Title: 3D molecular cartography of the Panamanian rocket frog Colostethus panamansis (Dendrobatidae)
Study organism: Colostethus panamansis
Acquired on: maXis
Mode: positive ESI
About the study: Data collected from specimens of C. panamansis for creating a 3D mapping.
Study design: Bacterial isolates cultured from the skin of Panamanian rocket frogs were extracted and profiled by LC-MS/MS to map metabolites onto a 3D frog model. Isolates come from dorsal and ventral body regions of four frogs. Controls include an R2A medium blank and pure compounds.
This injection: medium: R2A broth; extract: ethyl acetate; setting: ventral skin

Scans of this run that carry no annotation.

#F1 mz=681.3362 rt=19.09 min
591.361|100, 355.198|26, 635.388|25, 679.553|25, 625.383|22, 592.346|20, 448.175|20, 545.355|20, 419.260|20, 259.106|19, 306.321|19, 133.109|19, 538.563|18, 115.093|18, 665.341|18, 173.086|18, 209.110|18, 437.263|18, 148.084|18, 423.183|17, 341.189|17, 367.266|16, 546.371|16, 208.173|16, 237.141|16, 277.142|16, 511.233|16, 174.104|15

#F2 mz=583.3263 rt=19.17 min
115.088|100, 558.096|88, 287.979|77, 359.188|73, 498.315|61, 209.106|59, 151.100|57, 241.247|57, 362.228|56, 112.098|54, 333.081|51, 287.180|50, 310.359|50, 400.092|50, 272.947|49, 197.102|47, 183.144|47, 313.032|47, 298.013|46, 342.186|46, 279.229|46, 303.178|44, 223.101|44, 348.254|44, 433.264|44, 231.133|43, 293.152|43, 110.071|43

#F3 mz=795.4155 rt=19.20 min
705.439|100, 209.109|49, 703.420|49, 187.132|47, 706.440|46, 110.074|42, 115.090|41, 408.261|37, 181.108|35, 636.485|33, 229.190|32, 419.198|30, 659.441|30, 131.052|29, 195.125|29, 291.159|29, 294.185|29, 173.101|28, 470.216|28, 474.106|28, 267.165|26, 552.252|26, 323.160|26, 523.274|26, 594.052|26, 319.182|25, 793.385|25, 479.306|25

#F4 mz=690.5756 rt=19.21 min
549.570|100, 550.568|59, 551.574|17, 135.141|8, 282.329|6, 237.262|6, 95.099|5, 219.223|4, 311.306|3, 265.290|3, 313.322|3, 109.113|3, 195.125|3, 280.299|3, 107.099|2, 371.259|2, 163.170|2, 207.239|2, 444.221|2, 123.137|2, 175.173|2, 239.267|2, 338.296|2, 154.150|2, 234.960|2, 240.187|2, 281.309|2, 173.118|2

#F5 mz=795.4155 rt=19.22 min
705.446|100, 749.467|84, 706.436|55, 103.058|45, 349.207|44, 329.205|43, 114.052|41, 381.203|39, 723.515|39, 482.195|39, 429.135|38, 341.396|38, 311.122|37, 334.191|36, 400.038|36, 395.260|35, 166.955|34, 169.017|34, 703.432|34, 179.092|34, 287.176|34, 700.948|34, 173.105|32, 706.299|31, 533.033|31, 551.248|31, 745.926|31, 773.090|31

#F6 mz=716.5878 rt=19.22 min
577.599|100, 575.583|94, 576.587|38, 578.610|27, 135.133|16, 111.130|14, 123.140|11, 249.226|10, 111.023|10, 572.556|9, 247.277|8, 339.336|8, 225.062|8, 313.315|7, 198.143|7, 361.150|7, 601.357|7, 121.117|7, 235.124|7, 139.939|7, 267.302|7, 451.228|7, 602.309|7, 634.191|7, 311.298|7, 411.279|7, 120.984|6, 232.075|6

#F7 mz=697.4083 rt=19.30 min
695.537|100, 381.252|58, 159.073|51, 309.167|48, 337.293|48, 435.228|47, 193.113|46, 237.113|45, 377.181|45, 153.114|41, 319.277|40, 192.134|39, 368.187|38, 245.167|37, 639.337|37, 281.134|36, 212.189|35, 385.379|35, 456.076|35, 211.132|34, 225.074|34, 368.146|34, 193.145|34, 209.108|34, 439.332|34, 157.108|34, 156.096|33, 170.109|33

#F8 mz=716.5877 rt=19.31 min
577.601|100, 575.586|94, 576.588|46, 578.611|27, 97.118|15, 145.017|12, 120.980|12, 265.293|12, 219.248|10, 151.134|10, 247.287|9, 163.169|9, 166.039|9, 237.253|8, 118.999|8, 239.275|8, 308.342|8, 255.150|8, 303.269|8, 197.231|8, 282.327|8, 187.116|8, 107.102|7, 415.250|7, 167.095|7, 521.212|7, 233.265|7, 241.272|7

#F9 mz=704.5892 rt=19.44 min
563.583|100, 564.584|42, 280.295|10, 412.274|10, 147.027|9, 357.277|8, 257.184|8, 253.252|8, 300.083|8, 103.141|8, 295.071|7, 172.925|7, 207.122|7, 233.995|7, 391.306|7, 97.116|7, 215.005|7, 381.122|7, 316.242|7, 158.075|7, 165.186|7, 193.071|7, 219.246|7, 268.147|6, 349.024|6, 341.214|6, 355.129|6, 565.583|6

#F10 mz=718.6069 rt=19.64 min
577.596|100, 575.591|67, 578.608|66, 576.587|40, 135.132|23, 579.605|19, 223.098|14, 265.303|14, 109.113|10, 280.296|10, 137.153|10, 435.282|9, 248.282|9, 205.073|9, 581.625|8, 715.618|8, 117.068|8, 123.133|8, 240.270|8, 447.339|8, 425.275|8, 321.333|7, 353.405|7, 115.087|7, 165.146|7, 210.027|7, 305.281|7, 629.442|7

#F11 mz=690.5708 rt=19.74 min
549.569|100, 550.564|55, 547.544|19, 551.573|18, 687.540|10, 311.294|9, 163.171|9, 123.132|7, 135.128|7, 554.099|6, 687.464|6, 239.275|5, 441.127|5, 95.096|5, 125.112|5, 305.042|5, 139.135|5, 200.896|5, 552.601|5, 137.148|5, 408.235|5, 280.297|5, 169.055|5, 360.301|5, 688.652|5, 316.124|5, 345.191|5, 345.289|5

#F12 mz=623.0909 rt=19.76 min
540.082|100, 478.058|41, 558.097|36, 456.054|20, 476.059|17, 394.029|17, 332.002|14, 541.084|11, 352.013|10, 416.033|10, 414.037|10, 289.985|7, 269.976|6, 479.051|6, 352.994|5, 458.047|5, 392.028|5, 354.008|5, 559.105|5, 350.014|5, 309.996|5, 245.973|4, 291.978|4, 396.024|4, 374.020|4, 168.025|4

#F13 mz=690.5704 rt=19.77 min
549.569|100, 550.576|32, 547.548|24, 554.086|19, 551.570|15, 97.116|12, 95.101|12, 237.249|11, 211.119|11, 141.125|10, 109.114|9, 314.313|8, 282.316|8, 121.117|7, 115.119|7, 688.658|7, 313.313|7, 123.056|7, 245.176|7, 555.079|6, 422.267|6, 107.046|6, 383.421|6, 387.316|6, 127.130|6, 272.914|6, 355.261|6, 423.209|6

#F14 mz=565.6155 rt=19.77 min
282.319|100, 310.353|88, 281.338|23, 311.355|22, 283.318|19, 327.384|15, 299.351|14, 299.990|11, 511.239|10, 563.457|9, 309.369|9, 300.352|8, 230.063|8, 357.210|8, 337.172|7, 477.274|7, 109.080|7, 175.118|7, 157.157|7, 310.315|7, 333.235|7, 267.305|6, 295.981|6, 118.098|6, 313.011|6, 328.385|6, 548.085|6, 173.151|6

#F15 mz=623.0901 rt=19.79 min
540.083|100, 478.059|50, 558.095|36, 394.027|26, 476.061|22, 414.035|22, 416.031|21, 456.050|19, 332.002|15, 541.088|13, 352.011|12, 287.989|8, 291.976|8, 479.050|7, 374.018|7, 354.005|7, 289.982|6, 333.994|6, 396.021|6, 477.064|6, 458.049|5, 274.972|5, 330.002|5, 559.101|4, 352.999|4, 250.950|4, 311.995|4

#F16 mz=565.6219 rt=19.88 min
310.352|100, 282.320|95, 281.334|47, 299.343|26, 283.322|16, 327.381|16, 563.477|16, 299.973|15, 311.362|14, 295.967|10, 270.997|10, 519.323|9, 321.285|8, 212.201|8, 277.220|8, 328.387|8, 563.424|7, 165.110|7, 301.211|7, 289.074|7, 295.149|7, 277.176|7, 435.080|7, 457.242|7, 477.269|7, 163.168|7, 173.103|7, 313.033|7

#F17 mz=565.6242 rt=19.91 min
282.320|100, 310.357|56, 328.384|20, 311.359|20, 283.328|18, 309.368|17, 327.379|12, 563.474|10, 279.172|10, 299.349|10, 211.161|9, 311.979|9, 300.352|8, 237.146|8, 193.122|7, 281.332|7, 131.143|7, 174.119|7, 371.230|7, 217.099|6, 517.374|6, 293.964|6, 167.047|6, 287.133|6, 280.965|6, 254.150|6, 311.103|6, 312.993|6

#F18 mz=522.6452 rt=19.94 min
520.574|100, 140.088|96, 191.135|82, 462.312|78, 125.096|73, 153.073|72, 127.970|69, 268.329|69, 224.054|68, 403.195|68, 395.148|67, 204.134|66, 258.304|65, 451.519|65, 207.099|65, 135.135|63, 307.191|63, 478.910|63, 520.387|62, 387.083|58, 475.332|58, 297.171|58, 269.072|57, 519.430|57, 119.995|56, 281.148|55, 292.701|55, 478.494|54

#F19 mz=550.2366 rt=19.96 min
279.978|100, 281.978|100, 283.989|76, 148.074|73, 280.983|60, 298.989|47, 508.273|44, 164.069|43, 295.989|37, 548.256|36, 231.062|35, 548.444|33, 277.964|32, 229.084|32, 296.986|32, 505.272|31, 120.929|30, 253.980|29, 394.115|28, 322.967|24, 233.068|23, 245.093|23, 213.078|23, 299.995|23, 217.111|22, 155.114|22, 282.981|21, 345.295|21

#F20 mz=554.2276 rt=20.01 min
355.120|100, 223.094|72, 285.049|69, 356.121|65, 552.264|43, 299.100|34, 357.116|33, 225.075|33, 297.118|24, 371.149|22, 300.099|21, 551.708|20, 224.097|18, 359.079|16, 508.277|13, 167.079|12, 374.153|12, 287.990|11, 267.036|10, 372.162|10, 226.075|10, 281.090|10, 109.039|10, 269.026|9, 373.141|9, 253.097|9, 325.967|9, 304.059|9

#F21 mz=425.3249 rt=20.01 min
133.003|100, 357.204|83, 383.307|78, 195.128|77, 380.268|74, 366.174|67, 131.025|63, 382.294|63, 212.157|61, 318.196|60, 219.124|57, 315.181|57, 238.186|57, 381.323|57, 101.087|54, 156.973|54, 337.285|52, 253.129|51, 137.048|50, 154.984|50, 314.096|50, 201.189|49, 309.228|48, 203.096|48, 298.201|46

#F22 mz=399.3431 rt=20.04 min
291.212|100, 336.275|69, 183.095|53, 235.171|41, 331.249|41, 337.194|38, 123.064|37, 209.108|35, 325.160|35, 394.203|34, 116.924|33, 163.179|32, 294.310|32, 179.097|32, 272.122|32, 343.292|31, 249.258|30, 317.122|30, 397.321|30, 101.082|30, 163.132|30, 225.193|30, 170.123|30, 263.215|30, 341.206|29, 173.095|27, 353.290|27, 205.075|27

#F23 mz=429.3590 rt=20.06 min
427.365|100, 371.224|33, 205.237|31, 133.005|30, 110.112|30, 173.111|28, 158.984|27, 369.299|25, 231.062|22, 109.866|21, 212.122|21, 176.097|20, 164.093|18, 386.248|18, 298.200|17, 271.004|17, 199.151|17, 294.257|17, 217.091|17, 190.066|16, 223.058|16, 315.158|16, 123.095|16, 193.219|16, 213.138|16, 289.158|15, 284.238|15, 194.192|15

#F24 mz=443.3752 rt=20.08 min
312.237|100, 119.104|87, 209.146|68, 139.132|65, 131.025|59, 188.956|56, 277.080|56, 135.100|51, 329.243|50, 398.303|50, 194.027|49, 274.962|45, 134.008|44, 165.024|43, 97.114|42, 333.226|42, 423.363|41, 175.067|41, 375.249|41, 181.142|40, 370.190|40, 387.313|40, 227.178|40, 342.253|40, 311.211|39, 271.077|39, 336.205|39, 327.146|38

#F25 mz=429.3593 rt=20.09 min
427.364|100, 158.983|55, 226.983|34, 382.285|33, 133.005|33, 96.073|25, 215.151|24, 181.106|21, 195.137|18, 197.102|18, 222.991|17, 410.494|17, 205.036|17, 295.250|17, 182.147|16, 240.197|16, 281.129|15, 260.136|14, 261.148|14, 206.058|14, 382.326|13, 105.012|13, 279.165|13, 137.081|13, 355.758|13, 269.173|12, 363.050|12, 389.229|12

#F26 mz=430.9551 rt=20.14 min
158.985|100, 226.984|57, 429.371|37, 137.090|11, 261.021|9, 200.047|8, 149.088|8, 192.054|7, 221.204|7, 125.087|6, 163.052|6, 336.163|6, 134.015|6, 215.017|6, 315.220|6, 289.181|6, 158.015|6, 211.165|6, 131.029|6, 365.243|6, 306.030|5, 162.066|5, 334.157|5, 187.053|5, 215.974|5

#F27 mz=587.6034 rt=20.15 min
216.950|100, 251.064|94, 553.446|91, 256.991|84, 128.972|83, 477.268|82, 230.101|80, 371.236|80, 383.073|77, 334.046|74, 395.296|74, 269.008|69, 200.973|68, 257.018|68, 499.286|68, 247.165|64, 227.051|63, 205.000|62, 314.054|61, 529.227|61, 413.185|59, 217.185|58, 253.156|57, 218.156|57, 223.052|57, 451.329|56, 559.095|56, 584.322|56

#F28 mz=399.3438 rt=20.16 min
297.207|100, 397.343|87, 291.208|70, 238.158|58, 355.268|57, 106.982|53, 135.023|51, 179.114|47, 165.010|42, 353.281|42, 149.110|42, 137.102|41, 191.129|40, 325.104|39, 285.062|38, 132.025|36, 344.278|36, 245.098|35, 313.209|35, 316.344|35, 244.108|35

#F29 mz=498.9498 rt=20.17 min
158.987|100, 226.984|98, 227.984|12, 371.222|10, 334.163|9, 162.067|7, 249.147|7, 117.073|6, 180.137|6, 123.059|6, 191.203|6, 165.019|6, 207.137|5, 251.071|5, 163.103|5, 363.082|5, 99.087|5, 172.987|5, 151.175|5, 193.048|5, 365.248|5, 253.184|5, 196.133|5, 400.861|5, 224.970|5, 276.076|4, 230.050|4, 414.318|4

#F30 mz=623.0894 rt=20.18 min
540.082|100, 226.982|57, 478.059|37, 394.026|32, 558.094|31, 216.951|23, 158.985|21, 476.062|21, 414.027|15, 456.049|15, 541.088|11, 620.526|9, 291.985|9, 479.053|8, 352.010|8, 458.049|8, 416.027|7, 374.017|7, 333.995|7, 331.996|6, 218.948|6, 283.020|6, 249.017|5, 436.050|5, 287.988|5, 353.003|5, 290.981|5, 621.524|5

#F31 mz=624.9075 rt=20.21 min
622.115|100, 623.118|19, 226.982|18, 540.080|11, 216.953|10, 158.986|8, 478.052|6, 558.094|5, 218.950|4, 332.002|3, 416.030|3, 269.973|2, 352.950|2, 414.038|2, 394.025|2

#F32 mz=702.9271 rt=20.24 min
226.984|100, 158.987|16, 362.980|16, 227.986|6, 294.979|5, 430.979|3

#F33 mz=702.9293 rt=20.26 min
226.983|100, 158.985|24, 362.975|14, 430.979|9, 294.979|5, 227.988|4

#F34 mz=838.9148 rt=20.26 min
226.983|100, 362.978|52, 430.973|34, 498.976|10, 294.982|8, 158.984|5, 431.969|5, 566.964|4, 363.980|3, 216.953|2, 377.293|2, 354.945|2, 364.991|2

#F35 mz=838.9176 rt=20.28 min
226.983|100, 362.979|33, 430.975|29, 158.987|8, 294.983|8, 498.972|5, 216.952|3, 566.963|3, 227.987|2

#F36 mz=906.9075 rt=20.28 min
226.982|100, 362.978|47, 430.975|42, 498.968|18, 158.988|9, 566.969|8, 294.982|7, 634.960|5, 227.987|4, 363.978|3, 431.979|2, 218.964|2

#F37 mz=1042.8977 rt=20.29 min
430.975|100, 226.984|81, 362.977|66, 498.974|40, 566.970|39, 634.961|25, 294.982|13, 158.989|12, 702.959|11, 770.961|10, 513.291|10, 431.972|9, 363.975|9, 431.021|7, 242.961|6, 420.943|4, 216.954|4, 336.976|4, 352.957|3, 303.116|3, 499.979|3, 216.055|3, 355.128|3, 244.089|3, 227.983|3, 432.968|3, 790.930|3, 771.999|3

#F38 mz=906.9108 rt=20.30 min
226.983|100, 362.977|52, 430.977|43, 498.971|18, 294.983|14, 158.987|11, 566.963|7, 363.978|7, 227.991|6, 634.966|5, 702.956|3, 431.982|3, 420.940|3, 513.294|2

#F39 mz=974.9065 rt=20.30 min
226.983|100, 430.972|64, 362.977|57, 566.968|22, 294.979|19, 498.975|15, 634.962|13, 158.984|9, 432.989|6, 499.974|6, 431.971|6, 363.983|5, 216.953|5, 352.952|5, 702.950|4, 377.305|4, 354.938|3, 422.951|3, 218.952|3, 242.970|3, 624.940|3, 242.955|2, 828.939|2, 635.958|2

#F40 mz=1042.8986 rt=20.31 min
226.983|100, 430.973|97, 362.977|80, 498.969|53, 566.968|29, 158.984|28, 634.973|27, 702.958|18, 431.970|11, 294.978|10, 770.959|9, 567.977|9, 499.964|9, 228.989|6, 242.959|6, 387.083|6, 216.951|5, 838.962|5, 432.989|5, 363.975|4, 660.922|4, 556.922|4, 703.983|4, 626.935|4, 680.014|4, 352.948|4, 404.964|4, 351.035|3

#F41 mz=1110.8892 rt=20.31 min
430.973|100, 226.981|75, 362.979|69, 498.974|61, 566.969|54, 702.964|50, 634.968|41, 770.969|26, 431.979|13, 838.952|11, 158.983|9, 294.980|9, 352.951|8, 363.967|7, 703.967|6, 723.040|6, 242.953|6, 635.983|6, 760.927|5, 499.981|5, 259.005|5, 106.965|5, 708.939|5, 772.982|5, 907.000|5, 636.978|5, 567.964|5, 705.972|5

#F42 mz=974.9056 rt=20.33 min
226.984|100, 430.972|65, 362.980|52, 498.973|22, 566.969|22, 294.981|12, 634.964|12, 158.985|12, 702.971|10, 431.986|6, 363.976|5, 364.985|5, 227.986|4, 703.957|4, 770.970|4, 242.963|3, 624.953|3, 336.971|3, 422.951|3, 654.128|3, 567.996|3, 336.910|3, 228.979|3, 572.901|3, 503.160|2, 371.267|2, 431.082|2, 248.098|2

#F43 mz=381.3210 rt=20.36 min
336.275|100, 291.211|38, 234.145|35, 279.208|17, 180.125|16, 337.282|16, 236.167|15, 112.090|14, 308.248|12, 233.157|9, 322.260|9, 265.184|8, 126.106|8, 292.212|7, 293.228|7, 206.148|6, 127.113|6, 179.152|6, 338.277|6, 225.194|6, 245.116|6, 134.089|6, 319.263|5, 178.147|5, 277.232|5, 107.110|5, 166.108|5, 292.250|5

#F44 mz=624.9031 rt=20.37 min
622.116|100, 623.122|17, 540.080|12, 226.983|11, 158.984|8, 216.952|7, 558.097|4, 476.063|4, 478.059|4, 331.999|4, 541.081|4, 456.056|4, 458.045|2, 269.976|2, 352.951|2

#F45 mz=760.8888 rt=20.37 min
226.984|100, 216.954|40, 352.950|24, 420.944|19, 158.985|19, 354.948|14, 362.978|13, 430.976|13, 218.949|11, 200.979|8, 445.033|6, 758.552|6, 700.480|6, 294.986|5, 422.946|5, 674.584|5, 227.985|5, 251.065|5, 286.938|4, 673.635|4, 472.965|4, 319.091|4, 501.053|4, 336.976|4, 369.141|4, 312.961|4, 757.603|4, 691.585|4

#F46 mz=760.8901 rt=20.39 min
226.983|100, 216.954|48, 158.987|18, 362.979|13, 352.951|13, 294.992|12, 430.979|11, 420.944|10, 422.939|10, 227.982|10, 284.951|9, 336.968|7, 232.926|7, 423.946|7, 200.980|6, 758.595|6, 156.033|6, 239.126|6, 341.175|6, 159.991|6, 488.306|6, 218.945|5, 691.606|5, 354.956|5, 598.969|5, 125.145|5, 488.965|5, 174.984|5

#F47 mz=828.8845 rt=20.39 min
226.982|100, 352.947|35, 216.952|33, 354.944|18, 218.949|17, 420.945|13, 556.942|13, 430.970|10, 294.984|10, 284.945|9, 362.973|9, 488.941|9, 158.988|7, 106.972|6, 486.970|6, 216.992|5, 140.098|5, 437.248|5, 569.044|5, 667.578|5, 307.199|5, 232.939|5, 422.937|5, 359.200|5, 763.638|5, 632.369|4, 697.401|4, 712.503|4

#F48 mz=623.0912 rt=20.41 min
540.083|100, 558.093|32, 478.057|31, 226.982|30, 216.954|20, 476.064|17, 394.026|16, 158.985|14, 456.054|13, 541.090|11, 291.983|9, 332.984|9, 414.040|9, 332.002|8, 458.046|8, 396.022|8, 292.968|7, 416.026|7, 290.968|7, 289.981|7, 559.118|6, 352.988|6, 417.018|6, 392.036|5, 186.991|5, 146.021|5, 354.010|5, 350.010|4

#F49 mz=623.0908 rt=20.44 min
540.070|100, 478.046|45, 394.014|31, 558.087|30, 476.047|27, 456.041|22, 414.024|21, 416.025|20, 331.992|17, 216.948|16, 351.999|15, 541.078|15, 226.977|13, 158.980|13, 289.974|11, 458.036|10, 274.968|8, 329.996|7, 269.970|7, 333.991|7, 417.017|7, 168.024|7, 350.003|6, 291.972|6, 479.044|6, 374.020|6, 352.987|6, 353.995|6

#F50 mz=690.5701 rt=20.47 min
549.537|100, 547.520|28, 550.541|24, 123.126|13, 280.285|11, 551.537|11, 238.242|8, 239.257|8, 352.928|8, 137.139|7, 313.290|7, 347.030|6, 109.112|6, 113.105|6, 138.968|6, 216.119|6, 480.950|5, 149.045|5, 225.240|5, 548.531|5, 226.976|5, 394.917|5, 283.012|5, 311.290|5, 391.292|5, 296.983|5, 390.854|5, 123.050|4

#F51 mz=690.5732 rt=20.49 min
549.537|100, 550.547|42, 237.243|21, 547.525|20, 548.531|18, 109.110|16, 121.110|15, 280.292|14, 313.310|13, 551.547|13, 239.250|12, 216.939|10, 574.237|10, 155.021|8, 95.090|8, 131.162|8, 147.025|8, 213.141|8, 219.234|7, 225.141|7, 552.565|7, 434.046|7, 103.129|7, 282.308|7, 511.017|7, 550.296|6, 487.138|6, 657.361|6
